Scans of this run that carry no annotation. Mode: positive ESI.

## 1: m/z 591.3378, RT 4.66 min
strong (>30%): 229.154 591.335
medium (5-30%): 70.065 136.075 169.133 197.128 217.133 230.157 235.144 245.128 263.138 362.208
weak (<5%): 72.080 236.147

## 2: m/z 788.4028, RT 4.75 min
strong (>30%): 428.214 788.401
medium (5-30%): 120.080 195.113 226.118 266.125 323.171 331.161 429.218 476.260
weak (<5%): 70.064 104.052 110.072 245.128

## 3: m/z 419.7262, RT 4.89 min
strong (>30%): 70.064 230.113
medium (5-30%): 127.086 133.060 155.081 183.149 213.087 217.133 231.116 245.129 337.223 365.218
weak (<5%): 240.170 252.135

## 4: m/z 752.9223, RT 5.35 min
strong (>30%): 215.139 360.191 653.360 752.919
medium (5-30%): 70.065 216.142 226.118 263.138 296.197 316.187 340.161 453.245 654.363 751.371

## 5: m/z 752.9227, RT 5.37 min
strong (>30%): 215.139 360.191 653.360 752.919
medium (5-30%): 70.065 197.128 216.142 226.118 296.196 316.186 340.161 453.247 654.363 751.373

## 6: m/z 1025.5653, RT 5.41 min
strong (>30%): 583.324 827.431 1025.567
medium (5-30%): 245.115 342.181 455.265 486.271 554.334 555.331 584.327 682.393 683.396 781.461 828.434

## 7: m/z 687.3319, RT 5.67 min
strong (>30%): 229.154 440.250 687.332
medium (5-30%): 70.065 167.081 189.087 212.103 217.081 230.157 288.119 309.145 441.252 534.220 619.273

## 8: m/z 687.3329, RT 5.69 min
strong (>30%): 229.154 440.250 687.331
medium (5-30%): 70.065 167.081 212.103 217.082 230.157 288.119 309.145 441.252 534.219 619.271 678.822

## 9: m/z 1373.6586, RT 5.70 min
strong (>30%): 1373.657
medium (5-30%): 440.249 934.413
weak (<5%): 229.155 441.254 553.334 821.331 916.404 935.415 936.420 1145.512

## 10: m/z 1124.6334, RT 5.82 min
strong (>30%): 583.323 926.496 1124.632
medium (5-30%): 341.182 342.181 344.182 455.264 472.240 584.327 781.460 782.463 927.499
weak (<5%): 454.229 928.502

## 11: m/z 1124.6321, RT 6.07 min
strong (>30%): 583.324 926.497 1124.633
medium (5-30%): 342.181 344.182 455.265 472.240 584.326 653.401 781.460 782.463 927.500 928.502
weak (<5%): 454.229

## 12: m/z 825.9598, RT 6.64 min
strong (>30%): 227.102 344.181 725.419 825.956
medium (5-30%): 197.129 199.107 230.113 296.197 331.162 345.184 395.265 583.324 626.351 726.422

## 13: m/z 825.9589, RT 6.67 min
strong (>30%): 227.102 344.181 725.418 825.956
medium (5-30%): 199.107 229.117 230.113 296.196 331.161 345.184 395.265 583.324 626.351 726.420

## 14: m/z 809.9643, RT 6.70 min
strong (>30%): 360.191
medium (5-30%): 263.139 361.195 809.960
weak (<5%): 70.065 215.139 229.154 264.141 459.259

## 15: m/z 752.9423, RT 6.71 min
strong (>30%): 360.191
medium (5-30%): 263.138 361.194 752.940
weak (<5%): 70.065 264.142 459.259

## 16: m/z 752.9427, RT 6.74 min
strong (>30%): 360.191
medium (5-30%): 263.138 361.194 752.940
weak (<5%): 70.065 264.141 459.259

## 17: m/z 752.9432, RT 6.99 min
strong (>30%): 263.139 360.191
medium (5-30%): 70.065 361.194 752.940
weak (<5%): 264.142 459.260

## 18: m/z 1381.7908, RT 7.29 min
strong (>30%): 344.182 1036.096 1036.596 1037.098
medium (5-30%): 227.102 345.185 472.242 583.323 926.499 927.500 1037.599 1038.101 1145.692 1146.696

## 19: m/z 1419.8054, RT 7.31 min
strong (>30%): 344.182 1036.096 1036.598 1037.099 1093.115 1093.617 1094.119
medium (5-30%): 227.103 345.185 926.500 927.500 1037.596 1094.617 1145.691

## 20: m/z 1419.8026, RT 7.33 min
strong (>30%): 344.182 1036.095 1036.598 1037.099 1093.118 1093.618 1094.121
medium (5-30%): 345.185 583.326 926.497 927.502 1037.599 1094.626 1145.698

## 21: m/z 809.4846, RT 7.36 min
strong (>30%): 473.276
medium (5-30%): 245.128 342.182 376.223 474.280 809.483
weak (<5%): 70.065 72.080 120.081 217.134 279.171 360.192 475.283 572.344

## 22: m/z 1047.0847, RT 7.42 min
strong (>30%): 344.182 1036.596 1047.087
medium (5-30%): 211.144 227.103 345.186 583.326 990.545 1036.096 1037.097 1037.602
weak (<5%): 183.149 926.501 991.045

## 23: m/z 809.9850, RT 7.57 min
strong (>30%): 473.276
medium (5-30%): 342.181 376.223 474.280 475.282 809.985
weak (<5%): 70.065 245.129 279.171 360.193 572.345

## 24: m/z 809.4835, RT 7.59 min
strong (>30%): 473.276
medium (5-30%): 342.182 376.223 474.280 809.483
weak (<5%): 70.065 72.081 245.128 360.192 475.283 572.346

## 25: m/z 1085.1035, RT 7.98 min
strong (>30%): 227.103 344.182 926.497 1085.106
medium (5-30%): 199.107 229.119 342.181 345.185 409.245 583.326 638.349 927.501 979.551 980.052

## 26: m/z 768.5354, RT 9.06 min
strong (>30%): 376.259 393.285 398.241
medium (5-30%): 377.263 394.287

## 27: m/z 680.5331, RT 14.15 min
strong (>30%): 350.258 353.266
medium (5-30%): 231.143 350.760 351.261 354.269 515.395 515.897 516.399

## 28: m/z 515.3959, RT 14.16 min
strong (>30%): 112.028 231.142 350.258 350.759 515.395
medium (5-30%): 95.085 131.001 223.049 295.195 313.205 331.216 351.260 387.242
weak (<5%): 85.101

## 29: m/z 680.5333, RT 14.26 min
strong (>30%): 350.257 353.266
medium (5-30%): 231.143 350.759 351.260 354.269 515.395 515.896 516.398

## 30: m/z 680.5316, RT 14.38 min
strong (>30%): 350.258 353.266
medium (5-30%): 231.143 350.760 354.269 515.395 515.898 516.398
weak (<5%): 351.260

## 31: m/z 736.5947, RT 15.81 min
strong (>30%): 381.296
medium (5-30%): 378.288 378.790 382.300 557.440 557.942
weak (<5%): 245.157 558.443

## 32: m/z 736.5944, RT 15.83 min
strong (>30%): 381.296
medium (5-30%): 378.288 378.790 382.300 557.440 557.943

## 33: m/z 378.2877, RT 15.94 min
strong (>30%): 131.001 267.267 341.305 378.288
medium (5-30%): 95.083 112.027 323.225 342.307 376.258

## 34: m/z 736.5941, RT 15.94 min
strong (>30%): 381.297
medium (5-30%): 378.288 378.790 382.300 557.441 557.942
weak (<5%): 379.291 558.444

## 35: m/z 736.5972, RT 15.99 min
strong (>30%): 381.297
medium (5-30%): 378.289 378.790 382.300 557.441 557.943
weak (<5%): 558.443

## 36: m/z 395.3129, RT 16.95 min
strong (>30%): 395.312
weak (<5%): 376.260

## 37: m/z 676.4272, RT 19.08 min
strong (>30%): 675.421 676.424

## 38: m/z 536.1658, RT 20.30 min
strong (>30%): 147.065 149.045 281.050 299.062
medium (5-30%): 73.046 221.084 282.052 300.062 326.965 344.976 503.106 504.108 519.136 536.164

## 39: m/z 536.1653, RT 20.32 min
strong (>30%): 147.065 149.044 281.051 299.061
medium (5-30%): 73.046 221.084 282.052 283.047 300.063 326.966 503.106 504.106 519.137 536.164

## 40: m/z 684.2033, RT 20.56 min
strong (>30%): 73.046 147.065 149.045 207.032 221.084 225.042 341.018 355.071 359.029 429.089 684.201
medium (5-30%): 239.095 266.999 281.051

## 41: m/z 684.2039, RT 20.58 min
strong (>30%): 73.046 147.065 149.045 207.033 221.084 341.017 355.070 359.028 429.089 684.201
medium (5-30%): 225.043 266.999 281.052 430.090

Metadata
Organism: Burkholderia
Acquired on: impact
Time: 48 h
Medium: LB
Extract: solid-phase extraction
Data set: Burkholderia trimethoprim LB
Repository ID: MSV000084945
